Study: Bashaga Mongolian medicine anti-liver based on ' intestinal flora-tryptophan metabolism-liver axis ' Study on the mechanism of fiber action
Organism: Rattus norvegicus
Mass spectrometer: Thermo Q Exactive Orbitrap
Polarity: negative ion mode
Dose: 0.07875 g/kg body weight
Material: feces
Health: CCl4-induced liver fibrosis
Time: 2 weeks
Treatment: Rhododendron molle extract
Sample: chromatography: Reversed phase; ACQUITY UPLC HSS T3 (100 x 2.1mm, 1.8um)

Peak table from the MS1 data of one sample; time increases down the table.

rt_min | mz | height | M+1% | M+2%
9.12 | 603.426 | 4.0e4 | - | -
9.12 | 527.338 | 3.9e4 | - | -
9.12 | 454.398 | 3.5e4 | - | -
9.15 | 375.290 | 5.6e5 | - | -
9.15 | 459.348 | 5.1e5 | 30 | -
9.15 | 521.221 | 3.8e5 | - | -
9.15 | 494.190 | 3.6e5 | - | -
9.15 | 536.132 | 2.5e5 | - | -
9.15 | 538.129 | 2.2e5 | - | -
9.15 | 504.219 | 1.8e5 | - | -
9.15 | 523.221 | 1.7e5 | - | -
9.15 | 589.208 | 1.4e5 | - | -
9.15 | 323.259 | 7.9e4 | - | -
9.15 | 116.932 | 6.1e4 | - | -
9.15 | 116.931 | 5.9e4 | - | -
9.15 | 776.513 | 5.7e4 | - | -
9.15 | 326.188 | 4.3e4 | - | -
9.15 | 141.923 | 3.8e4 | - | -
9.15 | 540.354 | 3.1e4 | - | -
9.19 | 295.228 | 2.9e5 | 17 | -
9.19 | 459.312 | 1.8e5 | - | -
9.19 | 463.343 | 1.4e5 | - | -
9.19 | 543.369 | 1.2e5 | - | -
9.19 | 387.291 | 9.0e4 | - | -
9.19 | 116.923 | 6.0e4 | - | -
9.19 | 762.532 | 5.9e4 | - | -
9.19 | 509.290 | 5.3e4 | - | -
9.19 | 608.461 | 3.8e4 | - | -
9.19 | 417.211 | 3.0e4 | - | -
9.19 | 796.534 | 2.9e4 | - | -
9.22 | 250.145 | 5.2e5 | - | -
9.22 | 435.348 | 2.3e5 | - | -
9.22 | 386.291 | 1.9e5 | - | -
9.22 | 629.390 | 1.1e5 | - | -
9.22 | 519.279 | 1.0e5 | - | -
9.22 | 489.359 | 9.4e4 | - | -
9.22 | 369.137 | 8.2e4 | - | -
9.22 | 552.401 | 4.9e4 | - | -
9.22 | 966.575 | 4.1e4 | - | -
9.22 | 328.052 | 2.9e4 | - | -
